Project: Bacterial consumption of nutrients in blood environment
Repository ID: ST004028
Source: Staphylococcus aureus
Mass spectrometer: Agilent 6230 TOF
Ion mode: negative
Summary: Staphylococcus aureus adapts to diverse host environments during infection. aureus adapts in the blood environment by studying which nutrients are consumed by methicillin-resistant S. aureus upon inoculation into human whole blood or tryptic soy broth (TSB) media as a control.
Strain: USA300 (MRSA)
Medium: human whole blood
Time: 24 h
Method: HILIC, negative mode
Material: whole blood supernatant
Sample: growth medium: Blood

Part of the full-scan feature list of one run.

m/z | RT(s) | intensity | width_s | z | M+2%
88.987 | 148 | 1.3e4 | 17 | - | -
452.105 | 148 | 1.2e4 | 12 | - | -
367.103 | 148 | 1.1e4 | 48 | - | -
94.980 | 148 | 9.5e3 | 33 | - | -
391.144 | 148 | 7.9e3 | 4 | - | -
72.993 | 148 | 7.8e3 | 118 | - | -
357.002 | 148 | 6.6e3 | 8 | - | -
239.949 | 149 | 3.1e4 | 9 | - | -
481.167 | 149 | 2.7e4 | 28 | 1 | -
266.972 | 149 | 2.4e4 | 33 | - | -
535.235 | 149 | 2.4e4 | 10 | - | -
254.913 | 149 | 2.2e4 | 58 | - | -
366.962 | 149 | 2.0e4 | 22 | - | -
515.164 | 149 | 2.0e4 | 43 | - | -
489.242 | 149 | 1.8e4 | 10 | - | -
488.135 | 149 | 1.7e4 | 34 | - | -
110.976 | 149 | 1.6e4 | 27 | - | -
469.144 | 149 | 1.5e4 | 66 | - | -
497.192 | 149 | 1.5e4 | 28 | - | -
363.121 | 149 | 1.5e4 | 22 | - | -
150.022 | 149 | 1.5e4 | 41 | - | -
635.056 | 149 | 1.2e4 | 70 | - | -
288.001 | 149 | 1.2e4 | 12 | - | -
238.982 | 149 | 1.1e4 | 14 | - | -
509.202 | 149 | 1.1e4 | 10 | - | -
317.035 | 149 | 1.0e4 | 8 | - | -
147.023 | 149 | 1.0e4 | 8 | - | -
353.208 | 149 | 9.4e3 | 38 | - | -
208.019 | 149 | 9.2e3 | 29 | - | -
622.257 | 149 | 8.9e3 | 12 | - | -
341.013 | 149 | 8.4e3 | 28 | - | -
431.208 | 149 | 8.3e3 | 22 | - | -
447.199 | 149 | 8.3e3 | 6 | - | -
334.071 | 149 | 8.1e3 | 12 | - | -
174.946 | 149 | 7.9e3 | 22 | - | -
117.017 | 149 | 7.0e3 | 21 | - | -
391.873 | 149 | 7.0e3 | 12 | - | -
643.103 | 149 | 6.8e3 | 16 | - | -
1027.672 | 149 | 6.8e3 | 18 | - | -
531.230 | 149 | 6.6e3 | 13 | - | -
484.175 | 149 | 6.4e3 | 27 | - | -
627.083 | 149 | 6.1e3 | 46 | - | -
364.945 | 150 | 2.5e4 | 23 | - | -
152.993 | 150 | 2.4e4 | 29 | - | -
326.036 | 150 | 1.8e4 | 17 | - | -
517.204 | 150 | 1.6e4 | 7 | - | -
461.214 | 150 | 1.5e4 | 7 | - | -
504.165 | 150 | 1.2e4 | 12 | - | -
472.138 | 150 | 1.1e4 | 22 | - | -
180.032 | 150 | 1.1e4 | 18 | - | -
796.221 | 150 | 1.1e4 | 11 | - | -
549.242 | 150 | 1.0e4 | 25 | - | -
208.954 | 150 | 1.0e4 | 17 | - | -
114.933 | 150 | 9.4e3 | 29 | - | -
341.007 | 150 | 9.4e3 | 16 | - | -
219.052 | 150 | 8.3e3 | 9 | - | -
501.268 | 150 | 7.5e3 | 11 | - | -
547.224 | 150 | 7.3e3 | 22 | - | -
284.042 | 150 | 7.2e3 | 22 | - | -
323.162 | 150 | 6.9e3 | 42 | - | -
417.073 | 151 | 2.8e4 | 100 | - | -
475.228 | 151 | 2.2e4 | 11 | - | -
265.145 | 151 | 1.9e4 | 23 | - | -
352.890 | 151 | 1.9e4 | 27 | - | -
523.307 | 151 | 1.4e4 | 6 | - | -
676.263 | 151 | 1.2e4 | 10 | - | -
265.034 | 151 | 1.1e4 | 21 | - | -
526.832 | 151 | 1.1e4 | 28 | - | -
1014.155 | 151 | 1.0e4 | 9 | - | -
914.165 | 151 | 9.3e3 | 9 | - | -
539.218 | 151 | 8.5e3 | 33 | - | -
563.129 | 151 | 8.4e3 | 17 | - | -
722.325 | 151 | 8.1e3 | 17 | - | -
679.807 | 151 | 7.8e3 | 35 | - | -
414.877 | 151 | 7.6e3 | 22 | - | -
435.165 | 151 | 7.1e3 | 11 | - | -
350.976 | 151 | 7.0e3 | 18 | - | -
524.295 | 151 | 6.6e3 | 6 | - | -
511.208 | 151 | 6.5e3 | 24 | - | -
203.964 | 151 | 6.4e3 | 6 | - | -
144.971 | 152 | 3.2e4 | 7 | - | -
212.961 | 152 | 3.2e4 | 9 | - | -
485.149 | 152 | 3.0e4 | 24 | 1 | -
268.985 | 152 | 3.0e4 | 35 | - | -
304.990 | 152 | 2.9e4 | 21 | - | -
294.925 | 152 | 2.6e4 | 30 | - | -
728.793 | 152 | 2.4e4 | 31 | - | -
500.273 | 152 | 2.3e4 | 11 | 1 | -
160.970 | 152 | 2.1e4 | 41 | - | -
535.229 | 152 | 2.1e4 | 7 | - | -
1011.652 | 152 | 1.9e4 | 25 | 1 | 41
774.239 | 152 | 1.9e4 | 9 | - | -
512.827 | 152 | 1.7e4 | 16 | - | -
222.964 | 152 | 1.5e4 | 21 | - | -
799.530 | 152 | 1.5e4 | 19 | 1 | -
457.120 | 152 | 1.4e4 | 28 | 1 | -
794.207 | 152 | 1.4e4 | 11 | - | -
223.950 | 152 | 1.4e4 | 44 | - | -
549.113 | 152 | 1.3e4 | 22 | 1 | -
565.122 | 152 | 1.3e4 | 19 | - | -
894.196 | 152 | 1.2e4 | 11 | - | -
428.858 | 152 | 1.2e4 | 39 | - | -
559.187 | 152 | 1.2e4 | 17 | - | -
696.232 | 152 | 1.1e4 | 10 | - | -
381.111 | 152 | 1.0e4 | 30 | - | -
516.194 | 152 | 9.8e3 | 22 | - | -
547.125 | 152 | 9.8e3 | 21 | - | -
318.888 | 152 | 9.8e3 | 18 | - | -
1012.141 | 152 | 9.6e3 | 10 | - | -
309.160 | 152 | 9.5e3 | 32 | - | -
582.281 | 152 | 9.3e3 | 10 | - | -
568.267 | 152 | 9.1e3 | 15 | - | -
553.225 | 152 | 8.5e3 | 11 | - | -
396.011 | 152 | 8.4e3 | 8 | - | -
235.995 | 152 | 8.1e3 | 16 | - | -
236.091 | 152 | 8.1e3 | 28 | - | -
1112.130 | 152 | 7.6e3 | 7 | - | -
698.250 | 152 | 7.6e3 | 7 | - | -
440.185 | 152 | 7.4e3 | 10 | - | -
463.219 | 152 | 7.3e3 | 7 | - | -
432.857 | 152 | 7.1e3 | 15 | - | -
992.174 | 152 | 6.9e3 | 6 | - | -
547.234 | 152 | 6.8e3 | 7 | - | -
1132.098 | 152 | 6.8e3 | 7 | - | -
417.197 | 152 | 6.5e3 | 21 | - | -
642.260 | 152 | 6.4e3 | 9 | - | -
632.810 | 152 | 6.1e3 | 19 | - | -
471.133 | 153 | 3.2e4 | 22 | - | -
473.120 | 153 | 2.8e4 | 26 | 1 | 58
479.158 | 153 | 2.0e4 | 12 | - | -
735.336 | 153 | 1.9e4 | 18 | 1 | 31
757.484 | 153 | 1.9e4 | 22 | 1 | -
253.002 | 153 | 1.7e4 | 24 | - | -
467.152 | 153 | 1.7e4 | 28 | - | -
1025.668 | 153 | 1.6e4 | 24 | 1 | -
749.351 | 153 | 1.6e4 | 18 | - | -
289.000 | 153 | 1.6e4 | 14 | - | -
533.209 | 153 | 1.2e4 | 26 | - | -
707.309 | 153 | 1.1e4 | 18 | - | -
421.140 | 153 | 1.0e4 | 32 | - | -
122.975 | 153 | 8.7e3 | 40 | - | -
816.188 | 153 | 8.4e3 | 8 | - | -
610.800 | 153 | 7.9e3 | 15 | - | -
295.127 | 153 | 7.6e3 | 7 | - | -
612.290 | 153 | 7.3e3 | 22 | - | -
144.029 | 153 | 7.0e3 | 6 | - | -
78.918 | 153 | 6.1e3 | 5 | - | -
478.290 | 154 | 2.8e4 | 9 | 1 | -
499.168 | 154 | 1.5e4 | 27 | - | -
334.885 | 154 | 1.5e4 | 23 | - | -
451.182 | 154 | 1.4e4 | 19 | - | -
263.998 | 154 | 1.1e4 | 11 | - | -
892.181 | 154 | 9.9e3 | 9 | - | -
997.639 | 154 | 9.0e3 | 27 | 1 | -
581.121 | 154 | 7.9e3 | 12 | - | -
674.255 | 154 | 7.7e3 | 8 | - | -
445.222 | 154 | 7.2e3 | 28 | - | -
1110.114 | 154 | 6.8e3 | 5 | - | -
533.112 | 154 | 6.6e3 | 15 | - | -
503.154 | 155 | 2.6e4 | 12 | - | -
439.175 | 155 | 2.3e4 | 36 | - | -
721.321 | 155 | 1.8e4 | 20 | - | -
646.790 | 155 | 1.3e4 | 38 | - | -
544.263 | 155 | 1.3e4 | 16 | - | -
772.224 | 155 | 1.1e4 | 9 | - | -
575.251 | 155 | 1.1e4 | 8 | - | -
537.078 | 155 | 1.1e4 | 21 | - | -
567.106 | 155 | 9.7e3 | 17 | - | -
753.236 | 155 | 8.9e3 | 16 | - | -
283.133 | 155 | 8.2e3 | 19 | - | -
491.123 | 155 | 7.9e3 | 12 | - | -
620.257 | 155 | 7.6e3 | 8 | - | -
763.368 | 155 | 7.4e3 | 14 | - | -
482.166 | 155 | 6.9e3 | 17 | - | -
553.097 | 155 | 6.5e3 | 9 | - | -
398.124 | 155 | 6.0e3 | 9 | - | -
597.156 | 156 | 1.5e4 | 18 | - | -
407.137 | 156 | 1.2e4 | 27 | - | -
1021.644 | 156 | 1.0e4 | 6 | - | -
1058.908 | 156 | 5.9e3 | 28 | - | -
476.274 | 157 | 2.0e4 | 11 | - | -
234.023 | 157 | 1.9e4 | 10 | - | -
264.951 | 157 | 1.3e4 | 22 | - | -
1037.999 | 157 | 8.8e3 | 12 | - | -
325.009 | 157 | 8.5e3 | 7 | - | -
733.144 | 157 | 6.7e3 | 11 | - | -
890.164 | 157 | 5.9e3 | 7 | - | -
635.166 | 158 | 1.1e4 | 16 | - | -
770.209 | 158 | 8.6e3 | 8 | - | -
391.873 | 158 | 7.5e3 | 41 | - | -
792.190 | 158 | 6.4e3 | 4 | - | -
452.276 | 159 | 2.7e4 | 11 | 1 | -
866.167 | 159 | 9.1e3 | 8 | - | -
573.064 | 159 | 8.8e3 | 14 | - | -
622.244 | 159 | 8.4e3 | 10 | - | -
418.105 | 159 | 8.1e3 | 12 | - | -
631.895 | 159 | 7.7e3 | 15 | - | -
986.118 | 159 | 7.3e3 | 6 | - | -
166.991 | 159 | 7.1e3 | 12 | - | -
572.243 | 159 | 6.1e3 | 6 | - | -
